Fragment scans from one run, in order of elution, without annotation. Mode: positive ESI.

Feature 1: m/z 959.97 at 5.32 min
959.96	100
845.21	3
737.42	3
334.88	3
849.34	3
788.93	3
860.15	3
643.70	2
750.84	2
862.64	2

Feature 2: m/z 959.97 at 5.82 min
959.96	100
959.85	5
163.22	4
957.99	4
958.05	3
849.10	3
798.66	3
807.13	3
310.13	3
828.78	3

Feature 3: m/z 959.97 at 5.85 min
959.96	100
957.99	5
174.95	3
854.09	3
904.19	3
862.79	3
921.93	3
835.80	3
769.44	2
796.68	2

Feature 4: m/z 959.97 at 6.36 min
959.97	100
957.99	13
327.23	6
658.28	5
959.68	5
529.04	4
877.70	4
257.18	4
684.65	4
808.80	4

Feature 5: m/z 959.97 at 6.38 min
959.96	100
765.87	5
957.99	5
662.24	4
787.74	4
846.54	4
343.11	4
437.19	4
900.79	4
893.27	4

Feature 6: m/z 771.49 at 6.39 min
771.48	100
226.95	10
655.88	8
321.95	7
352.22	7
430.90	7
662.44	7
771.33	7
527.75	6
568.73	6

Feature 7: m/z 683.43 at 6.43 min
683.43	100
594.77	4
603.22	3
456.38	3
602.72	3
552.32	3
598.94	3
624.82	3
454.86	3
155.07	3

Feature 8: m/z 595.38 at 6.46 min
595.38	100
502.89	9
595.48	8
529.12	7
593.36	7
579.25	6
537.49	6
350.15	6
533.28	6
582.99	6

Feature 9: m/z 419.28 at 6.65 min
419.28	100
419.18	40
417.26	6
408.83	5
149.02	5
216.03	4
405.25	4
244.89	4
419.50	4
370.47	4

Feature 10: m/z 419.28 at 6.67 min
419.28	100
419.18	14
293.14	7
400.86	6
307.18	5
401.16	5
405.75	5
64.95	4
304.39	4
350.89	4

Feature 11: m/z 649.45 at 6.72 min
649.45	100
154.99	9
518.11	9
549.80	8
158.96	8
573.26	8
301.15	8
649.78	8
131.09	8
421.28	7

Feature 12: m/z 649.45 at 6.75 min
649.45	100
574.78	8
527.39	6
401.89	6
428.83	6
531.29	6
512.87	6
277.17	5
353.02	5
593.74	5

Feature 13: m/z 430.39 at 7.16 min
430.39	100
311.29	50
312.30	31
226.95	23
158.96	17
229.96	13
383.76	12
326.02	12
302.95	12
200.07	11

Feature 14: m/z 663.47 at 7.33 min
663.46	100
226.95	6
414.86	6
413.83	6
483.85	6
434.82	5
537.26	5
203.07	5
415.31	5
539.75	5

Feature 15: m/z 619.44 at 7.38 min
619.44	100
486.87	12
619.50	10
158.97	6
323.24	6
502.88	6
617.64	6
455.94	5
288.23	5
135.05	5

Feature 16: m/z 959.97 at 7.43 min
959.97	100
611.75	5
883.71	5
226.95	4
643.76	4
855.65	4
870.20	4
916.71	4
439.99	4
867.62	4

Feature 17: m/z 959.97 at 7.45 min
959.96	100
957.98	8
858.19	7
587.76	6
882.76	6
678.22	6
909.78	6
736.77	5
288.93	5
668.74	5

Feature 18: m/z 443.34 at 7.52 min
443.34	100
401.00	14
441.31	11
331.28	9
403.29	8
95.25	7
288.92	7
335.19	7
238.91	7
368.37	7

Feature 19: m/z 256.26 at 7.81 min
256.26	100
215.20	5
186.99	4
227.51	4
200.47	4
189.09	4
207.18	4
219.21	4
255.95	4
163.11	4

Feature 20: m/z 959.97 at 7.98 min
959.97	100
656.88	4
737.79	4
879.77	4
958.08	4
826.82	4
135.00	4
278.89	4
353.27	4
678.66	4

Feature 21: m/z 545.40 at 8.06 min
545.40	100
498.99	14
507.50	12
510.00	11
362.90	11
406.43	10
374.88	8
498.49	7
508.00	7
350.20	7

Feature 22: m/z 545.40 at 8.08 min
545.40	100
508.00	12
498.48	7
489.50	7
499.10	6
507.50	6
263.12	6
499.00	5
500.00	5
468.99	5

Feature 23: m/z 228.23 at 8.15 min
228.23	100
185.13	14
223.01	8
143.96	7
131.02	7
210.23	7
159.99	7
208.19	7
163.94	7
184.98	7

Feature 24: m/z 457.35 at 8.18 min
457.35	100
226.95	10
421.64	8
236.67	7
416.26	7
285.12	7
367.00	7
399.19	6
415.25	6
454.84	6

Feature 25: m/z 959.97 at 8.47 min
959.96	100
226.95	15
958.00	9
430.39	8
814.78	7
941.23	7
901.46	7
656.26	7
847.68	6
756.21	6

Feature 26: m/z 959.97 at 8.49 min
959.96	100
388.06	7
731.75	6
845.71	6
686.22	6
957.99	6
156.10	6
955.78	6
441.32	6
862.26	6

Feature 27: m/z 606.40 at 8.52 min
606.39	100
226.95	25
603.92	21
603.42	19
604.41	14
590.59	13
595.41	12
400.90	11
352.74	11
586.79	10

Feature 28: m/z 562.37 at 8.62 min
562.37	100
559.42	40
288.92	22
560.42	14
551.38	13
560.41	13
220.93	12
439.76	11
525.83	10
158.97	9

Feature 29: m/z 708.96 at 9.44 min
708.96	100
705.98	23
706.55	22
500.39	18
226.95	17
619.49	17
705.49	16
644.29	16
392.77	14
601.90	13

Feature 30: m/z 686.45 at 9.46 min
686.45	100
684.57	55
683.97	22
684.47	16
226.96	12
686.57	11
128.21	9
166.09	6
140.07	6
167.07	6

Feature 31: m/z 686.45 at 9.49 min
686.45	100
684.58	25
446.35	24
474.38	19
226.95	14
686.59	12
334.20	9
683.97	9
686.15	9
117.09	9

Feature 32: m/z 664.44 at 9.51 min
664.44	100
661.45	11
631.92	8
158.97	8
228.23	8
330.88	8
653.44	8
664.12	8
298.91	7
221.14	7

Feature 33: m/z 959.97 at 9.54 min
959.96	100
957.99	18
226.95	17
903.78	8
916.77	7
838.29	7
288.92	7
267.15	7
912.82	6
627.43	6

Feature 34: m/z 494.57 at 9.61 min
494.57	100
226.95	17
288.92	16
362.93	13
310.88	10
158.96	10
234.43	9
428.73	9
290.93	9
123.49	9

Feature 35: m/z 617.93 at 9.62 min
286.86	100
570.72	95
263.84	90
574.82	88
133.08	86
609.90	83
617.94	83
491.38	81
540.84	81
448.35	78

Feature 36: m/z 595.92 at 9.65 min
593.31	100
595.92	93
226.95	71
578.03	61
417.75	54
584.42	53
384.73	50
587.43	50
253.11	48
587.91	46

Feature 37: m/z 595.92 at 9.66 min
418.70	100
384.84	98
158.96	96
576.56	92
562.36	90
126.06	84
587.90	84
595.61	84
177.11	82
178.12	82

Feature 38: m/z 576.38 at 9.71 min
576.38	100
574.40	8
576.55	3
576.10	3
565.40	3
576.74	2
574.76	2
565.90	2
254.14	2
301.18	2

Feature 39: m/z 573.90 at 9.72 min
573.91	100
571.42	36
565.41	34
439.24	32
177.13	29
304.29	29
402.29	27
418.88	26
219.11	25
471.85	25

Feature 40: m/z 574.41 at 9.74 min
574.40	100
571.40	61
402.28	53
370.09	47
572.04	47
288.92	46
541.02	45
565.39	45
510.50	42
555.18	42

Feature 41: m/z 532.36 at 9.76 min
532.36	100
530.53	49
532.53	11
287.18	11
395.22	11
465.21	9
530.40	9
128.96	9
472.39	9
277.10	9

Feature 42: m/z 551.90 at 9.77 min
536.99	100
543.88	88
551.89	77
543.38	73
270.32	56
551.63	52
510.99	50
146.91	48
311.29	47
391.19	47

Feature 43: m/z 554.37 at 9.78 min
554.37	100
552.40	6
543.38	5
226.95	4
551.90	4
420.88	3
528.00	3
540.99	3
540.52	3
396.88	3

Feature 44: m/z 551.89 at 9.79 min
188.10	100
214.16	92
538.01	89
259.14	83
232.13	80
417.24	73
514.57	72
461.72	67
508.54	67
536.98	67

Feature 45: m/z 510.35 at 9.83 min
510.34	100
508.55	83
510.55	10
373.21	7
510.10	7
270.32	6
460.28	6
478.41	6
221.14	5
384.24	5

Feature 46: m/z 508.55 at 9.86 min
508.54	100
441.30	17
437.26	15
371.16	12
329.24	12
306.89	11
117.09	11
133.08	11
308.90	10
397.23	10

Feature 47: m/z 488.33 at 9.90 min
488.33	100
351.20	4
254.14	4
485.35	4
477.34	4
477.83	3
340.34	3
351.70	2
298.68	2
353.05	2

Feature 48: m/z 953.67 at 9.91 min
953.67	100
226.95	11
908.95	11
894.01	11
929.08	10
442.30	10
313.15	9
330.89	9
718.36	9
400.82	8

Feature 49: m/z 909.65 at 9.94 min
909.65	100
362.93	15
329.24	15
226.95	14
634.88	14
294.93	14
702.86	13
906.85	11
185.06	11
465.22	10

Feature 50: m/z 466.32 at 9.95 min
466.32	100
466.54	7
265.96	4
222.16	3
464.77	3
423.25	3
330.24	3
455.34	3
224.04	3
218.91	3

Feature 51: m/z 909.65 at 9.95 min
909.65	100
226.95	30
362.93	16
702.87	9
494.56	7
53.17	7
533.20	7
46.29	6
362.96	6
909.53	6

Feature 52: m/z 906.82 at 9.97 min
226.95	100
634.87	47
430.91	41
498.93	41
158.96	39
522.62	38
191.01	36
770.86	36
410.47	34
75.85	33

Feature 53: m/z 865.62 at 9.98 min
865.62	100
865.73	12
226.95	11
593.27	8
320.86	8
190.92	7
253.87	7
144.10	7
184.07	7
645.15	7

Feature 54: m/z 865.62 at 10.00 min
865.62	100
226.95	8
796.79	6
430.91	5
545.37	4
250.89	4
592.80	4
660.81	4
855.86	4
252.87	4

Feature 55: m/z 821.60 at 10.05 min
821.60	100
226.95	10
821.99	9
686.79	9
686.89	8
775.69	7
630.86	6
738.72	6
465.25	6
771.82	6

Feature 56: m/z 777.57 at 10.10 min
777.57	100
226.95	8
777.39	7
775.49	7
522.59	7
272.26	6
184.89	6
536.60	6
267.18	6
572.83	6

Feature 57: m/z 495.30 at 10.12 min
495.30	100
226.95	9
495.57	7
362.93	4
414.28	2
495.52	2
495.24	1
430.92	1
294.94	1
216.94	1

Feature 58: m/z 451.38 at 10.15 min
451.37	100
413.27	12
157.09	10
415.31	9
259.02	9
200.95	8
282.20	8
323.23	8
178.99	7
253.05	7

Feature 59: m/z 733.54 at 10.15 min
733.54	100
226.96	9
158.96	5
396.83	5
496.30	5
478.30	4
456.38	4
385.26	4
313.27	4
498.37	4

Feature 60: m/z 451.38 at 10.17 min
451.38	100
413.26	11
359.82	5
449.34	5
188.98	4
400.27	4
141.77	4
406.34	4
441.08	4
341.25	4

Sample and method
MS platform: maXis
Study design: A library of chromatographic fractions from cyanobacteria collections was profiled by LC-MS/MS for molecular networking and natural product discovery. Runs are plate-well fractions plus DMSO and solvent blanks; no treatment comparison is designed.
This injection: method: LC-ESI-qToF MS/MS, maXis; run type: blank
Data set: Cyanobacteria
